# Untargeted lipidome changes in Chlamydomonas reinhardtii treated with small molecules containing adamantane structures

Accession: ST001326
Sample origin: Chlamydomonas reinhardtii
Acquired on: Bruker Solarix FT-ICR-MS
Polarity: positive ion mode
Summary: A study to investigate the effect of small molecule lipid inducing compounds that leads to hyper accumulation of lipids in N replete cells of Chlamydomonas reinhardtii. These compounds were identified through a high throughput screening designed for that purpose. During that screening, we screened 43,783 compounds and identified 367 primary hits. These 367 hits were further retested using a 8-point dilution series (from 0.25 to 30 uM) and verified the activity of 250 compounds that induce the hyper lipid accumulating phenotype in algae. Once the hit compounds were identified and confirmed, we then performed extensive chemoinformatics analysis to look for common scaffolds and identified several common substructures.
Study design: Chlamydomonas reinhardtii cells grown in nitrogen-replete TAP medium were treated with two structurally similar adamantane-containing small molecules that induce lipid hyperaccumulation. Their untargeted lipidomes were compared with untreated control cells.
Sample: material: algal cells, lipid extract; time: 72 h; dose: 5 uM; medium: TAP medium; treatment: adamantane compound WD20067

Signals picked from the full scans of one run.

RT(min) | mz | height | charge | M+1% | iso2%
27.52 | 647.054 | 2.8e6 | - | - | -
27.52 | 647.527 | 2.2e6 | - | - | -
27.52 | 646.593 | 2.2e6 | - | - | -
27.52 | 898.539 | 2.0e6 | - | - | -
27.52 | 824.679 | 1.9e6 | - | - | -
27.54 | 913.769 | 2.7e6 | - | - | -
27.54 | 880.671 | 2.5e6 | 1 | 55 | -
27.54 | 914.784 | 2.2e6 | - | - | -
27.54 | 1727.413 | 2.0e6 | 1 | 89 | 82
27.55 | 846.594 | 8.0e6 | 1 | 59 | -
27.55 | 1456.858 | 7.3e6 | - | - | -
27.55 | 449.350 | 3.1e6 | 2 | 61 | -
27.55 | 709.631 | 2.1e6 | - | - | -
27.55 | 691.645 | 2.1e6 | 1 | 47 | -
27.55 | 914.695 | 1.9e6 | - | - | -
27.56 | 871.546 | 5.4e6 | - | - | -
27.56 | 880.590 | 2.0e6 | 1 | 59 | -
27.57 | 423.339 | 4.9e6 | 2 | 54 | -
27.57 | 872.470 | 3.9e6 | - | - | -
27.57 | 940.804 | 3.4e6 | 1 | 67 | -
27.57 | 914.709 | 2.8e6 | 1 | 52 | -
27.57 | 423.355 | 2.6e6 | - | - | -
27.57 | 647.509 | 1.9e6 | - | - | -
27.58 | 846.539 | 2.4e6 | 1 | 65 | -
27.58 | 794.646 | 2.3e6 | - | - | -
27.58 | 1664.397 | 2.3e6 | - | - | -
27.59 | 1457.862 | 5.6e6 | - | - | -
27.59 | 1612.261 | 2.4e6 | - | - | -
27.59 | 1184.998 | 2.4e6 | - | - | -
27.60 | 847.658 | 8.1e6 | - | - | -
27.60 | 1612.371 | 4.6e6 | 1 | 100 | -
27.60 | 1928.016 | 4.4e6 | - | - | -
27.60 | 940.709 | 2.4e6 | 1 | 75 | -
27.60 | 290.921 | 2.2e6 | 3 | 64 | -
27.60 | 1625.990 | 2.0e6 | - | - | -
27.61 | 436.377 | 4.3e6 | 2 | 66 | -
27.61 | 913.681 | 2.4e6 | - | - | -
27.62 | 391.854 | 8.9e6 | - | - | -
27.62 | 290.906 | 2.7e6 | 3 | 62 | -
27.64 | 195.674 | 5.8e6 | - | - | -
27.64 | 761.565 | 5.7e6 | - | - | -
27.64 | 1611.366 | 4.8e6 | - | - | -
27.64 | 1923.884 | 3.1e6 | - | - | -
27.64 | 290.914 | 2.0e6 | 3 | 58 | -
27.65 | 260.905 | 4.8e6 | - | - | -
27.65 | 391.389 | 2.6e6 | - | - | -
27.66 | 1637.282 | 9.0e6 | 1 | 126 | 78
27.66 | 1936.351 | 5.9e6 | - | - | -
27.66 | 1636.859 | 4.3e6 | 1 | 106 | -
27.66 | 788.642 | 2.5e6 | - | - | -
27.66 | 930.570 | 1.9e6 | - | - | -
27.67 | 1550.224 | 5.5e6 | - | - | -
27.67 | 1637.185 | 4.8e6 | 1 | 114 | -
27.67 | 1637.096 | 3.9e6 | - | - | -
27.67 | 1639.106 | 3.2e6 | 1 | 60 | -
27.68 | 1287.235 | 3.9e6 | 1 | 85 | 50
27.68 | 825.736 | 2.5e6 | - | - | -
27.68 | 1186.001 | 1.9e6 | - | - | -
27.69 | 823.712 | 9.1e6 | - | - | -
27.69 | 260.895 | 8.2e6 | - | - | -
27.69 | 784.538 | 4.8e6 | - | - | -
27.69 | 392.346 | 3.7e6 | - | - | -
27.69 | 260.889 | 3.3e6 | - | - | -
27.69 | 1552.279 | 3.2e6 | 1 | 97 | 63
27.69 | 773.649 | 2.7e6 | - | - | -
27.69 | 940.784 | 2.4e6 | - | - | -
27.69 | 782.923 | 2.0e6 | 1 | 50 | -
27.70 | 782.824 | 4.1e6 | 1 | 57 | -
27.70 | 782.873 | 2.9e6 | 1 | 49 | -
27.70 | 411.839 | 2.1e6 | 2 | 56 | -
27.70 | 774.311 | 2.0e6 | 2 | 52 | -
27.71 | 823.657 | 6.8e6 | 1 | 63 | -
27.71 | 773.690 | 4.1e6 | 2 | 105 | -
27.72 | 824.734 | 5.2e6 | - | - | -
27.72 | 261.229 | 4.3e6 | - | - | -
27.72 | 1588.367 | 3.2e6 | 1 | 126 | 83
27.72 | 391.878 | 2.9e6 | 2 | 57 | -
27.72 | 1547.681 | 2.4e6 | 1 | 82 | -
27.73 | 392.355 | 6.1e6 | - | - | -
27.73 | 1445.103 | 4.9e6 | - | - | -
27.73 | 785.648 | 4.7e6 | - | - | -
27.73 | 1550.159 | 4.4e6 | - | - | -
27.73 | 391.817 | 3.4e6 | - | - | -
27.73 | 785.718 | 3.3e6 | - | - | -
27.73 | 823.598 | 3.2e6 | - | - | -
27.73 | 261.222 | 2.2e6 | - | - | -
27.73 | 1546.658 | 2.1e6 | - | - | -
27.73 | 773.809 | 1.9e6 | 3 | 138 | -
27.75 | 260.906 | 6.1e6 | 3 | 45 | -
27.75 | 824.711 | 5.2e6 | - | - | -
27.75 | 773.579 | 4.1e6 | 2 | 107 | -
27.75 | 195.683 | 2.2e6 | - | - | -
27.76 | 260.900 | 6.4e6 | 3 | 50 | -
27.76 | 195.677 | 4.9e6 | - | - | -
27.76 | 195.924 | 3.6e6 | - | - | -
27.76 | 1640.224 | 2.9e6 | - | - | -
27.76 | 782.407 | 2.7e6 | - | - | -
27.76 | 1501.221 | 2.6e6 | 1 | 104 | 48
27.76 | 825.683 | 2.2e6 | - | - | -
27.76 | 901.753 | 2.1e6 | - | - | -
27.77 | 391.376 | 6.4e6 | - | - | -
27.77 | 774.610 | 4.3e6 | - | - | -
27.77 | 787.637 | 4.2e6 | - | - | -
27.77 | 1613.276 | 1.8e6 | - | - | -
27.78 | 260.915 | 3.4e6 | - | - | -
27.78 | 1645.933 | 2.8e6 | - | - | -
27.78 | 260.926 | 2.0e6 | - | - | -
27.79 | 787.593 | 2.0e6 | - | - | -
27.79 | 1639.872 | 2.0e6 | 1 | 59 | -
27.80 | 748.596 | 5.8e6 | 1 | 49 | -
27.80 | 1640.407 | 5.4e6 | 1 | 61 | -
27.80 | 1646.026 | 4.3e6 | - | - | -
27.80 | 774.490 | 2.8e6 | 1 | 55 | -
27.81 | 1614.388 | 4.5e6 | 1 | 79 | 41
27.81 | 1640.132 | 2.0e6 | - | - | -
27.82 | 748.483 | 4.0e6 | - | - | -
27.83 | 774.587 | 7.6e6 | 1 | 57 | -
27.83 | 749.574 | 4.6e6 | - | - | -
27.83 | 1645.019 | 4.4e6 | - | - | -
27.83 | 647.279 | 3.0e6 | - | - | -
27.83 | 1647.033 | 2.3e6 | - | - | -
27.85 | 1940.544 | 4.8e6 | - | - | -
27.85 | 930.608 | 3.7e6 | - | - | -
27.86 | 774.542 | 5.7e6 | 1 | 56 | -
27.86 | 900.688 | 5.4e6 | - | - | -
27.87 | 437.370 | 4.6e6 | 2 | 56 | -
27.87 | 900.620 | 3.0e6 | - | - | -
27.87 | 1944.773 | 2.8e6 | - | - | -
27.87 | 437.387 | 2.2e6 | 2 | 58 | -
27.88 | 748.533 | 8.0e6 | 1 | 50 | -
27.88 | 900.775 | 5.5e6 | 1 | 64 | -
27.88 | 822.664 | 2.2e6 | - | - | -
27.89 | 874.550 | 5.9e6 | 1 | 60 | -
27.89 | 1932.191 | 5.1e6 | - | - | -
27.89 | 424.363 | 3.2e6 | 2 | 59 | -
27.89 | 374.274 | 2.7e6 | - | - | -
27.90 | 424.347 | 6.6e6 | 2 | 56 | -
27.90 | 1932.177 | 5.4e6 | - | - | -
27.90 | 848.546 | 4.3e6 | 1 | 60 | -
27.90 | 184.146 | 3.3e6 | - | - | -
27.90 | 901.695 | 3.1e6 | - | - | -
27.90 | 749.486 | 2.0e6 | - | - | -
27.91 | 748.597 | 3.9e6 | - | - | -
27.91 | 1923.896 | 2.9e6 | - | - | -
27.91 | 1568.266 | 1.9e6 | - | - | -
27.91 | 901.623 | 1.8e6 | 1 | 42 | -
27.92 | 1928.034 | 4.2e6 | - | - | -
27.92 | 822.719 | 2.7e6 | - | - | -
27.92 | 1593.281 | 2.0e6 | - | - | -
27.95 | 736.368 | 5.9e6 | - | - | -
27.95 | 1936.367 | 5.7e6 | - | - | -
27.95 | 736.323 | 3.1e6 | - | - | -
27.95 | 381.327 | 2.0e6 | 2 | 55 | -
27.96 | 1005.851 | 2.1e6 | - | - | -
27.97 | 900.755 | 6.2e6 | - | - | -
27.97 | 1628.011 | 3.3e6 | 1 | 66 | -
27.97 | 768.568 | 2.8e6 | - | - | -
27.97 | 355.296 | 2.5e6 | 2 | 44 | -
27.97 | 902.781 | 1.8e6 | - | - | -
27.98 | 236.853 | 2.1e6 | 3 | 45 | -
27.99 | 820.588 | 3.4e6 | - | - | -
27.99 | 254.196 | 2.7e6 | 3 | 49 | -
27.99 | 1653.950 | 2.1e6 | 1 | 117 | -
28.00 | 1936.321 | 5.7e6 | - | - | -
28.01 | 736.734 | 7.2e6 | - | - | -
28.01 | 736.297 | 5.0e6 | - | - | -
28.01 | 710.682 | 2.4e6 | 1 | 47 | -
28.01 | 736.230 | 1.9e6 | - | - | -
28.02 | 871.523 | 4.4e6 | - | - | -
28.02 | 768.606 | 3.0e6 | - | - | -
28.02 | 184.404 | 2.2e6 | - | - | -
28.02 | 647.258 | 2.1e6 | - | - | -
28.03 | 736.288 | 6.1e6 | - | - | -
28.03 | 381.806 | 3.9e6 | 2 | 26 | -
28.03 | 710.642 | 3.4e6 | - | - | -
28.03 | 931.589 | 3.2e6 | - | - | -
28.03 | 710.364 | 3.0e6 | - | - | -
28.03 | 254.207 | 2.7e6 | 3 | 49 | -
28.05 | 236.864 | 2.3e6 | - | - | -
28.06 | 1936.285 | 5.8e6 | - | - | -
28.06 | 762.688 | 3.8e6 | 1 | 54 | -
28.06 | 184.140 | 3.7e6 | - | - | -
28.06 | 1446.727 | 2.8e6 | 1 | 52 | -
28.06 | 190.653 | 1.9e6 | - | - | -
28.07 | 764.619 | 4.1e6 | 1 | 23 | -
28.07 | 1420.116 | 2.1e6 | 1 | 103 | -
28.08 | 820.633 | 4.7e6 | - | - | -
28.08 | 254.208 | 2.7e6 | - | - | -
28.09 | 236.859 | 4.4e6 | 3 | 43 | -
28.09 | 736.834 | 4.0e6 | - | - | -
28.09 | 1655.958 | 3.4e6 | - | - | -
28.09 | 736.190 | 2.6e6 | - | - | -
28.09 | 1470.122 | 2.4e6 | 1 | 88 | -
28.09 | 902.755 | 2.1e6 | - | - | -
28.09 | 736.151 | 2.0e6 | - | - | -
28.09 | 736.866 | 2.0e6 | - | - | -
28.10 | 381.304 | 7.5e6 | - | - | -
28.10 | 368.237 | 5.6e6 | - | - | -
28.10 | 368.349 | 5.4e6 | - | - | -
28.10 | 1657.962 | 3.4e6 | - | - | -
